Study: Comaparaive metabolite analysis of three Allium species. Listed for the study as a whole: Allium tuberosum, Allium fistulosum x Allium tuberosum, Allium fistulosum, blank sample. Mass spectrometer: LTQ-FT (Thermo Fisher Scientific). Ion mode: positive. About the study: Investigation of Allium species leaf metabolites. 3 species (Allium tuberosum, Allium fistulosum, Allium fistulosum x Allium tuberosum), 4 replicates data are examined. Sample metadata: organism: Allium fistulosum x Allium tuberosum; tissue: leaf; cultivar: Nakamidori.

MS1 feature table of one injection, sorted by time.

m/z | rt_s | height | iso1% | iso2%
378.038 | 272 | 7.9e4 | - | -
819.002 | 272 | 5.2e4 | - | -
1217.599 | 272 | 3.2e4 | - | -
265.956 | 272 | 3.0e4 | - | -
818.934 | 272 | 2.1e4 | - | -
820.998 | 272 | 1.8e4 | - | -
1114.590 | 272 | 1.5e4 | - | -
267.952 | 274 | 5.0e4 | - | -
1141.665 | 277 | 1.5e4 | - | -
376.040 | 280 | 7.5e4 | - | -
309.991 | 281 | 1.8e4 | - | -
609.314 | 283 | 2.6e4 | - | -
309.004 | 284 | 9.5e4 | - | -
267.951 | 284 | 7.2e4 | - | -
548.271 | 284 | 1.6e4 | - | -
1218.520 | 284 | 1.4e4 | 58 | -
553.597 | 285 | 9.6e4 | - | -
540.614 | 285 | 7.7e4 | 79 | -
812.423 | 285 | 7.4e4 | - | -
307.997 | 285 | 5.5e4 | - | -
313.992 | 285 | 4.2e4 | - | -
308.005 | 285 | 4.1e4 | - | -
380.033 | 285 | 3.2e4 | - | -
415.198 | 285 | 2.9e4 | - | -
553.254 | 285 | 2.4e4 | 67 | -
834.913 | 285 | 2.0e4 | - | -
571.330 | 285 | 2.0e4 | - | -
830.894 | 285 | 1.7e4 | - | -
1185.653 | 285 | 1.6e4 | - | -
812.923 | 285 | 1.6e4 | - | -
829.374 | 285 | 1.6e4 | - | -
540.605 | 285 | 1.6e4 | - | -
570.819 | 285 | 1.5e4 | - | -
269.948 | 285 | 1.5e4 | - | -
415.450 | 285 | 1.5e4 | - | -
1080.226 | 285 | 1.4e4 | - | -
310.002 | 287 | 4.6e4 | - | -
553.932 | 291 | 2.3e4 | - | -
311.999 | 293 | 1.6e4 | - | -
415.199 | 293 | 1.5e4 | - | -
